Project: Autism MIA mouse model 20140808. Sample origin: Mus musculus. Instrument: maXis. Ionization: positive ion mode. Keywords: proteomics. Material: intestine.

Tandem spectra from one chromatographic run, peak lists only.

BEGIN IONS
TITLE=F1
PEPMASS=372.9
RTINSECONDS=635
97.0 27
162.9 19
178.8 23
189.6 19
199.0 25
249.8 19
291.9 21
303.0 18
314.9 19
318.9 25
327.4 22
327.9 22
331.9 19
336.5 23
337.4 20
345.4 21
352.9 20
354.9 100
360.5 23
361.9 21
372.9 45
373.0 27
END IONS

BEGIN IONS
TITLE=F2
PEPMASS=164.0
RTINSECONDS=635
89.0 29
98.0 24
99.0 28
107.0 31
116.0 96
118.9 25
124.0 22
125.0 97
129.0 30
134.0 100
134.5 32
134.9 24
135.0 49
137.0 48
142.9 27
143.0 55
144.0 25
145.9 25
155.0 25
157.0 24
158.0 26
164.0 26
END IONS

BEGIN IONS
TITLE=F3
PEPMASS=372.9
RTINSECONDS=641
87.0 17
257.9 17
260.9 18
269.4 21
284.9 16
285.5 16
288.9 18
318.9 43
319.9 16
321.9 17
322.5 17
326.9 17
330.4 19
332.4 17
334.4 19
336.9 38
338.9 22
354.9 100
356.9 25
362.2 18
368.9 22
372.9 61
END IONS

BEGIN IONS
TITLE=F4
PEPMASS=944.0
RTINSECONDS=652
66.1 4
118.4 1
219.5 3
256.3 3
451.5 6
643.5 4
746.7 4
761.3 6
784.6 7
788.4 9
804.6 4
836.6 4
878.6 3
882.6 4
921.4 5
923.0 7
927.9 2
944.0 100
END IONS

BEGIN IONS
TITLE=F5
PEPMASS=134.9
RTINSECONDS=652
51.7 22
65.4 21
89.0 29
91.1 8
93.3 16
96.0 9
98.0 19
107.0 31
111.0 22
116.0 28
116.5 31
116.9 43
117.9 30
125.0 100
125.5 24
134.9 27
135.0 20
END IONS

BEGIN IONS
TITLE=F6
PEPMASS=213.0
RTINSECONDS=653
70.2 21
89.0 18
97.0 32
98.5 20
105.0 17
111.0 17
116.0 87
122.0 18
125.0 84
125.5 33
125.5 24
134.0 100
136.0 18
143.0 33
143.2 18
144.0 33
145.0 17
145.9 29
164.0 56
173.0 17
177.9 19
213.0 17
END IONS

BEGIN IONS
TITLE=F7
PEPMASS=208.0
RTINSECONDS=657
97.0 54
116.0 44
117.0 39
124.0 48
134.0 50
143.6 48
165.0 71
165.9 55
167.0 45
168.0 43
171.0 42
175.0 44
182.4 46
183.5 39
184.0 50
185.0 100
185.0 61
191.9 40
193.0 39
194.0 51
197.0 40
198.1 51
END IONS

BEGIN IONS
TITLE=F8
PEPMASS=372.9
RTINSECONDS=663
59.1 20
87.8 21
134.1 23
145.0 22
190.8 23
205.4 20
222.4 21
222.4 23
240.0 20
261.9 22
274.9 21
289.9 24
290.9 23
301.9 21
310.4 20
330.4 21
336.4 21
336.9 22
339.9 22
354.9 100
365.9 21
372.9 27
END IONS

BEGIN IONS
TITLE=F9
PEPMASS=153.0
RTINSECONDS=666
46.7 17
64.6 28
82.1 9
88.0 32
92.4 27
101.7 24
104.7 28
107.0 22
107.5 24
115.7 24
116.9 13
125.5 27
127.4 18
128.0 21
129.0 23
130.0 18
134.9 100
137.0 19
143.0 26
153.0 27
END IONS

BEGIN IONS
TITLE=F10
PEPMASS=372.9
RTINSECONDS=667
134.9 19
198.6 17
260.9 24
264.8 20
270.9 19
286.5 15
288.9 23
296.9 18
318.9 24
319.9 19
326.2 21
330.9 16
336.9 22
340.9 25
345.4 19
348.8 15
354.6 18
354.9 100
355.9 15
363.9 20
367.9 23
372.9 25
END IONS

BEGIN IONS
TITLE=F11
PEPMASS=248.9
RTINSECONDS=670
61.9 35
111.5 49
163.0 34
164.0 53
164.9 47
186.1 39
198.9 36
200.9 39
201.9 60
205.0 46
206.9 34
208.0 34
210.9 41
211.0 39
212.9 34
214.0 46
218.9 100
221.5 43
229.9 36
230.9 39
239.4 34
239.9 41
END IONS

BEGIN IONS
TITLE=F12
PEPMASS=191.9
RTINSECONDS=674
45.8 11
104.0 40
105.1 50
111.0 39
116.9 39
127.0 39
129.0 100
131.0 31
131.0 20
134.9 45
148.0 45
149.4 17
153.0 47
160.5 44
160.9 35
160.9 47
166.9 38
171.0 44
190.1 28
192.0 33
END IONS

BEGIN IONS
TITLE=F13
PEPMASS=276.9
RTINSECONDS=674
45.1 37
64.1 41
134.9 48
150.1 37
154.8 36
171.0 38
181.0 71
196.4 44
198.9 55
199.0 100
203.0 39
208.5 39
210.4 41
217.9 50
228.9 37
231.9 41
235.0 100
242.9 41
253.0 69
255.9 43
260.9 47
267.9 46
END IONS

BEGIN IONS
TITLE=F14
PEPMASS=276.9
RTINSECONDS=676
120.1 24
134.9 58
162.9 26
169.8 23
181.0 23
181.9 33
194.9 23
212.3 29
215.9 23
217.9 25
219.9 24
230.9 27
230.9 31
234.4 25
235.0 100
239.9 29
242.9 30
261.9 28
261.9 28
267.4 30
267.9 30
271.5 23
END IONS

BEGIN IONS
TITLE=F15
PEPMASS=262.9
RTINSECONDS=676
52.0 29
143.0 31
146.9 30
178.9 34
181.1 30
192.9 34
194.4 30
198.9 34
204.5 33
211.9 29
212.4 32
214.5 34
225.6 32
225.9 34
228.1 50
235.0 85
241.4 30
243.4 38
244.4 34
244.9 100
261.1 45
263.0 33
END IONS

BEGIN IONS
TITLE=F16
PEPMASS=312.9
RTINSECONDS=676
202.1 22
214.9 23
215.9 29
232.9 24
235.5 29
240.9 23
248.9 24
258.9 29
260.9 47
269.9 41
270.4 22
272.9 28
276.9 81
277.9 28
290.9 26
294.9 100
295.0 31
296.9 43
297.4 31
301.5 23
301.9 26
312.9 36
END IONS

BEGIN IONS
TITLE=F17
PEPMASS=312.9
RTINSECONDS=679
99.0 39
141.4 44
186.1 34
214.9 41
232.9 35
240.9 32
241.4 35
242.9 34
251.9 30
263.9 39
276.9 68
277.9 34
278.9 32
282.9 39
288.9 35
290.9 35
294.9 100
295.9 63
299.9 32
301.1 36
302.4 32
312.9 63
END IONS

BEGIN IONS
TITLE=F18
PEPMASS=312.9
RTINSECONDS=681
166.1 42
185.0 47
207.9 43
210.3 42
213.9 47
232.9 61
258.9 59
267.4 45
270.4 48
270.5 53
270.9 44
276.9 100
278.9 56
284.6 59
290.9 44
291.0 52
294.9 99
295.9 60
300.4 47
302.9 50
309.4 52
312.9 79
END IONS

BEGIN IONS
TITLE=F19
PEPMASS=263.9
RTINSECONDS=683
52.1 25
178.4 35
188.9 30
200.1 24
201.0 24
205.0 29
214.1 30
216.9 31
221.9 28
222.9 26
223.9 28
226.4 24
226.9 24
227.4 33
237.0 39
242.9 24
244.9 100
246.1 26
247.4 26
248.9 27
249.0 27
263.9 25
END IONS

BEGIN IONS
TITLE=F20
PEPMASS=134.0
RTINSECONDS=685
98.0 63
104.0 32
107.0 38
111.0 35
116.0 35
116.4 15
116.9 28
117.0 19
120.9 26
125.0 100
134.0 87
END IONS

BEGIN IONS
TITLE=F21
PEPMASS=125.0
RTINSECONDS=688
70.7 12
98.0 98
106.0 73
113.6 100
125.0 85
END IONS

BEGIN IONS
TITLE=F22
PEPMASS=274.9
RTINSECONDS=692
123.1 35
125.1 28
144.9 31
162.9 63
164.3 28
171.0 28
180.9 100
198.9 30
199.0 31
199.9 29
210.9 26
212.9 32
214.9 29
218.4 35
222.4 28
225.4 27
234.9 29
245.9 33
250.9 30
252.1 29
252.9 27
272.9 39
END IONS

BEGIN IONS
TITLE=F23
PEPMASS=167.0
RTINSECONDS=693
60.2 37
108.0 42
113.9 29
118.0 47
125.0 30
126.0 100
129.0 49
133.5 35
134.0 43
135.0 52
136.0 46
138.0 42
142.5 42
143.0 50
143.4 41
143.5 36
150.1 35
161.2 30
164.0 19
165.0 53
165.0 34
166.9 35
END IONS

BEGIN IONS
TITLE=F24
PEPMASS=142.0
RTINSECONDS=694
116.0 10
118.9 38
122.9 35
125.5 41
126.0 30
129.0 26
133.0 38
134.0 100
134.1 34
135.0 27
141.9 40
END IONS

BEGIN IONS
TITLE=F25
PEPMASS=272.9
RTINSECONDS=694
89.3 44
175.0 44
198.9 88
204.4 45
207.4 40
215.0 41
216.9 51
223.0 40
224.0 55
234.4 48
235.0 100
238.9 40
248.9 45
251.9 52
253.0 44
255.0 50
256.9 46
260.9 87
264.9 44
266.9 41
269.9 66
272.9 41
END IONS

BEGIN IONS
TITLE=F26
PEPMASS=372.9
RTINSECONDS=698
242.1 34
244.4 38
257.0 38
261.4 38
266.9 42
283.8 34
291.9 40
293.9 42
294.9 42
298.1 44
298.9 34
300.9 48
303.9 42
308.5 42
324.2 36
326.9 51
338.9 45
340.8 36
354.9 74
355.7 37
355.9 34
372.9 100
END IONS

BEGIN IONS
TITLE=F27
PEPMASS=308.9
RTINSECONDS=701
112.1 64
183.4 82
193.9 67
202.0 73
202.9 72
220.9 78
222.4 67
222.9 88
241.4 67
242.9 66
246.9 67
248.4 85
258.9 87
261.0 66
262.4 81
267.9 67
269.9 79
282.9 64
293.4 73
296.9 75
297.9 70
308.9 100
END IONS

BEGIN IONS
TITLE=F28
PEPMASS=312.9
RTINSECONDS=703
158.9 35
213.1 30
220.9 33
233.4 38
234.0 30
240.1 38
258.9 49
259.9 34
264.9 36
273.9 30
276.9 99
279.7 29
289.4 37
290.9 65
290.9 38
292.4 32
294.9 48
300.9 40
302.4 38
306.1 34
309.9 38
312.9 100
END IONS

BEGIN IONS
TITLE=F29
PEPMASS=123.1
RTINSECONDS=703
56.5 5
87.4 30
90.0 45
98.3 22
116.0 100
116.3 13
END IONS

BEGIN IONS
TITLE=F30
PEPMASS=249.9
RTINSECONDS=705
45.2 21
54.8 18
104.0 21
117.0 22
164.9 34
193.4 19
194.9 20
195.9 18
198.9 51
199.0 20
201.0 21
201.0 20
202.5 21
202.6 18
203.9 20
208.9 21
216.9 33
217.0 23
232.1 18
233.9 20
235.0 100
242.9 23
END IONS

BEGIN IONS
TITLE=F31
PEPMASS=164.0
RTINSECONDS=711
94.1 30
98.0 32
107.0 24
107.5 18
108.0 20
116.0 56
116.9 28
117.0 20
119.1 21
124.9 20
125.0 39
125.0 18
125.5 22
126.0 20
134.0 100
134.9 22
135.0 51
136.0 20
143.0 44
143.5 24
155.0 33
164.0 18
END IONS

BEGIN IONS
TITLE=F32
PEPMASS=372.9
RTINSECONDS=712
161.0 25
179.2 28
199.0 24
229.5 25
256.9 25
266.9 27
275.4 29
279.4 27
282.8 24
293.9 26
295.9 26
312.8 25
319.9 37
320.9 28
330.4 25
333.3 26
338.9 37
341.0 34
354.9 100
355.9 39
356.9 52
372.9 27
END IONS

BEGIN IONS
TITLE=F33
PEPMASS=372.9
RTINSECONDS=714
139.1 23
236.9 20
282.9 25
288.9 22
291.4 21
299.8 25
314.7 19
318.9 24
321.9 34
329.4 33
329.9 29
333.4 20
348.9 22
349.8 24
350.9 24
352.4 21
354.4 26
354.9 100
355.8 25
356.4 24
371.4 24
372.9 20
END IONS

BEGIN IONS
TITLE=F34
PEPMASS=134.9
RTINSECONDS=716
47.0 41
79.0 52
96.0 9
98.9 27
101.0 31
103.5 73
107.0 100
110.0 73
116.0 86
116.5 95
116.9 48
117.0 69
118.9 66
125.0 83
125.8 23
128.5 50
134.9 66
135.0 64
END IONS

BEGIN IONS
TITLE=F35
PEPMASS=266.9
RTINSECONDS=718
110.0 39
137.0 100
153.0 41
168.9 33
195.3 35
197.4 35
199.0 54
200.9 36
209.2 34
218.9 34
223.0 48
226.9 49
230.5 44
239.9 34
246.9 37
247.9 35
248.9 43
251.0 36
253.0 34
253.4 35
262.4 39
265.3 46
END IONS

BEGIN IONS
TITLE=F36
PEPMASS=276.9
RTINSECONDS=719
116.9 40
134.9 43
142.7 42
158.9 42
180.9 100
199.0 53
214.5 45
217.0 43
218.9 39
228.9 40
233.9 43
234.2 38
235.0 63
236.0 40
242.9 43
246.9 39
251.9 38
253.0 73
260.1 38
263.4 42
266.9 43
267.4 48
END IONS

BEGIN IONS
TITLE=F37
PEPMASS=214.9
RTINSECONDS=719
105.0 50
117.0 51
125.0 79
125.5 54
129.0 44
134.0 83
135.0 100
137.0 56
137.9 56
139.9 46
143.0 96
144.0 54
159.0 49
161.9 43
167.2 53
168.5 46
172.0 46
174.0 48
182.9 47
190.0 46
198.0 46
214.9 46
END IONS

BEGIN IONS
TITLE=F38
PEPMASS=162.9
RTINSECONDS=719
72.0 18
79.8 23
89.0 19
98.0 33
98.5 18
106.9 20
107.0 38
116.0 69
120.2 22
125.0 82
127.9 21
129.0 23
129.2 22
134.0 100
134.5 34
134.9 22
143.0 86
143.5 25
144.0 19
154.5 18
155.0 24
156.0 18
END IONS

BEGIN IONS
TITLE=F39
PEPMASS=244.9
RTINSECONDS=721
80.8 36
134.9 34
147.1 30
189.1 31
193.6 41
201.0 33
201.1 34
208.9 31
212.9 28
213.9 47
214.9 35
219.6 36
221.0 36
222.0 46
227.1 32
230.9 37
231.5 29
234.9 44
239.9 100
240.9 31
241.9 31
245.1 30
END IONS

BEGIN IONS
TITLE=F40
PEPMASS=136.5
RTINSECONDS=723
96.2 43
98.0 33
99.0 24
101.0 24
109.8 24
116.0 18
116.9 28
119.9 26
126.0 38
134.0 100
134.3 26
134.9 73
END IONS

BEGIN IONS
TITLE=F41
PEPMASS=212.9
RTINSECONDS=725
107.0 29
116.0 26
118.9 27
125.0 82
125.0 28
125.5 29
126.0 27
134.0 78
134.5 100
134.9 29
135.0 65
136.0 29
143.0 44
144.0 26
156.0 35
164.0 37
173.0 36
177.0 29
202.0 29
203.4 27
210.0 29
211.2 31
END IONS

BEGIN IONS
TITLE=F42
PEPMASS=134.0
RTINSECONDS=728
78.3 13
89.0 18
89.5 6
98.0 22
98.8 9
107.0 39
108.1 10
109.0 20
116.0 35
116.9 38
117.0 14
120.9 32
121.9 12
123.0 14
125.0 100
125.5 19
126.0 19
129.0 16
130.0 18
131.5 20
134.0 96
134.0 6
END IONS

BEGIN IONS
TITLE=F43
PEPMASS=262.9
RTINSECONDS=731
134.0 30
134.5 39
134.9 39
153.0 30
153.0 30
173.0 34
174.4 30
198.9 76
202.9 37
215.6 34
216.9 44
218.9 49
226.9 52
231.9 36
233.4 34
233.9 33
234.9 44
242.9 30
244.9 100
245.9 46
246.9 47
253.0 30
END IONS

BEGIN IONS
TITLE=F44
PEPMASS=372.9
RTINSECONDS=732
166.1 31
169.3 34
180.9 30
196.9 32
199.0 30
254.9 33
271.9 53
286.5 42
299.9 46
312.5 42
316.1 35
318.9 32
327.9 36
336.9 100
338.9 41
344.9 39
346.9 31
354.9 59
355.9 33
355.9 35
371.0 46
372.9 47
END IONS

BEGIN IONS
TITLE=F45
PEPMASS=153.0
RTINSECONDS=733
47.9 39
101.0 44
106.1 5
111.0 39
116.0 40
116.9 21
116.9 44
117.9 33
119.8 31
122.0 40
122.2 15
125.0 41
125.0 31
128.0 37
134.0 34
134.9 100
137.1 43
137.5 22
138.0 15
149.0 39
153.0 69
END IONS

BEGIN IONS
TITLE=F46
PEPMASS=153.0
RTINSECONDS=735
49.2 32
107.0 32
107.1 8
110.0 38
114.0 28
116.9 31
121.0 39
123.0 38
126.8 31
128.0 48
131.0 33
134.0 69
134.1 10
134.9 100
137.7 22
153.0 66
153.0 47
END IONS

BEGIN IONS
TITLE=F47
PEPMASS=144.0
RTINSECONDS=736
89.0 22
90.0 23
91.4 16
98.0 54
100.0 19
105.0 18
107.0 20
108.0 18
111.0 18
116.0 98
124.0 23
125.0 66
125.5 17
131.0 20
134.0 100
134.5 22
134.5 21
134.9 17
135.0 21
135.0 18
140.1 19
144.0 20
END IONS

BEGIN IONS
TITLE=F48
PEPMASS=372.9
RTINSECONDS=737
108.9 32
180.9 56
210.4 45
217.7 35
266.4 39
276.9 36
280.9 41
283.3 33
294.9 36
299.9 41
311.9 36
318.9 37
319.9 47
324.2 42
329.9 34
335.9 47
338.9 79
342.9 39
344.8 37
352.9 37
354.9 100
355.9 35
END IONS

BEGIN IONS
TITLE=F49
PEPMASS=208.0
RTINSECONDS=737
47.4 36
48.3 42
85.0 36
101.0 47
107.0 37
117.9 43
134.0 41
135.5 47
143.0 42
144.9 41
147.0 38
151.0 36
152.5 39
153.0 100
157.0 42
167.0 68
168.0 37
169.0 51
175.0 60
185.0 46
185.5 43
199.1 48
END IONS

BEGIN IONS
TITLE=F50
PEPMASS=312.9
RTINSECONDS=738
79.2 23
126.0 22
174.9 20
174.9 22
228.9 22
251.4 26
252.4 25
254.1 28
258.9 38
259.9 24
261.9 26
262.1 20
269.9 23
270.4 22
276.9 27
277.9 41
294.9 100
295.1 27
295.9 20
303.5 26
311.2 19
312.9 34
END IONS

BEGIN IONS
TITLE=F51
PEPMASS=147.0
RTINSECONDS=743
88.9 35
92.9 42
107.0 35
107.5 34
112.1 38
116.0 42
116.0 33
116.5 31
117.0 51
118.1 47
125.0 83
125.5 84
126.0 32
127.5 33
130.0 40
134.0 100
134.1 36
134.5 37
135.0 37
142.8 35
143.0 83
143.5 39
END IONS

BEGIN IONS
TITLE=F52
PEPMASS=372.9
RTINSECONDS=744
71.5 40
112.0 39
171.6 39
180.9 43
181.9 42
213.9 46
214.9 47
260.9 41
262.8 43
302.9 39
321.4 47
330.4 49
330.9 38
336.9 41
337.9 61
349.1 53
352.4 41
354.4 44
356.9 100
356.9 40
359.4 39
372.9 44
END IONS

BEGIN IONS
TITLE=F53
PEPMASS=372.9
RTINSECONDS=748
122.3 27
129.1 33
134.9 37
141.9 29
147.1 30
180.9 38
199.0 29
225.1 29
269.9 34
271.9 40
296.9 31
297.0 28
301.9 32
318.9 60
326.0 42
336.9 57
336.9 41
353.1 29
354.9 100
354.9 34
356.3 45
372.9 31
END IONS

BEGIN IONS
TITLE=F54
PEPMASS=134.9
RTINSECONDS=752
98.0 46
107.0 100
114.0 21
116.0 46
116.9 42
117.9 22
125.0 48
125.5 13
128.5 47
132.9 30
134.9 43
135.0 40
END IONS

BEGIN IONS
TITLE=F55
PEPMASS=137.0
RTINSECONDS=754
53.7 35
94.7 48
98.0 51
99.0 44
107.0 55
109.1 41
111.0 51
115.5 50
116.0 94
116.5 50
116.9 42
117.4 20
118.0 65
118.9 31
120.0 53
125.0 51
126.1 38
134.0 100
134.0 43
134.4 18
134.9 52
135.0 49
END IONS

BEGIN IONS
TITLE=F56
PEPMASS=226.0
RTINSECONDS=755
96.9 33
99.7 33
112.1 26
118.9 28
131.1 27
134.9 28
139.0 28
142.0 28
160.6 35
161.0 33
162.9 33
167.0 28
175.0 28
179.1 27
180.1 38
181.1 27
185.0 100
185.0 35
189.5 36
208.0 32
209.8 29
223.0 27
END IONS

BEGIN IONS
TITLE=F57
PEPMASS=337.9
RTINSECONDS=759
91.9 34
140.3 34
167.9 40
177.1 48
224.9 38
224.9 46
231.0 36
231.4 47
242.9 38
250.9 54
252.4 41
281.9 43
294.9 37
295.7 44
296.9 49
297.9 39
299.9 38
299.9 45
300.4 36
327.9 45
328.9 41
329.9 100
END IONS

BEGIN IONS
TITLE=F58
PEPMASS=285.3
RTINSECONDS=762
72.9 38
112.1 42
113.1 38
152.1 37
198.9 30
219.9 33
220.0 40
232.9 32
235.9 38
241.0 33
246.5 40
246.9 39
247.9 48
251.9 40
253.9 33
258.0 36
260.9 100
262.9 30
269.9 38
270.4 31
285.3 82
285.3 40
END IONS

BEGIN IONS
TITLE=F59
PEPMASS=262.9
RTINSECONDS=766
81.3 28
125.5 29
134.0 35
134.9 27
147.7 30
148.0 36
164.0 34
171.0 27
181.1 35
198.9 39
206.4 30
212.9 32
213.9 29
230.0 34
230.9 30
234.0 31
235.0 34
244.4 31
244.9 100
245.0 33
250.0 30
256.9 29
END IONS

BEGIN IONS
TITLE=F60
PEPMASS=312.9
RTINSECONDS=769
60.4 34
139.3 37
174.0 39
260.9 42
261.4 40
261.9 34
270.4 49
272.9 42
276.9 55
278.5 39
278.9 57
288.9 34
288.9 34
290.9 35
291.1 39
294.9 100
295.9 55
297.0 33
299.9 35
301.1 36
309.9 35
312.9 76
END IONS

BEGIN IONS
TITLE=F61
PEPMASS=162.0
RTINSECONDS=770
72.8 19
88.9 19
98.0 25
98.5 21
107.0 51
107.5 22
116.0 61
116.5 20
117.9 20
125.0 47
134.0 100
134.5 33
135.0 23
137.0 21
143.0 43
145.5 27
146.0 26
146.0 27
146.0 20
153.0 26
155.0 22
157.0 15
END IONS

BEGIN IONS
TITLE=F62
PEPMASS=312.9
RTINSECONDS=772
106.6 24
160.8 23
230.9 24
249.4 31
250.9 26
258.9 41
268.9 24
269.9 23
272.9 25
275.4 28
276.9 53
280.1 25
284.6 30
289.2 25
293.1 25
294.9 100
296.5 24
299.5 34
301.8 33
307.8 24
312.9 50
313.1 25
END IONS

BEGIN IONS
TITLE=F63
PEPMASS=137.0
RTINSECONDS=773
56.2 28
90.0 32
92.1 43
107.0 38
107.5 39
109.5 43
110.0 31
114.0 27
116.0 45
116.5 45
118.9 34
118.9 33
119.0 38
120.9 34
126.5 42
127.5 42
134.0 74
134.8 32
134.9 65
135.0 40
136.9 32
137.0 100
END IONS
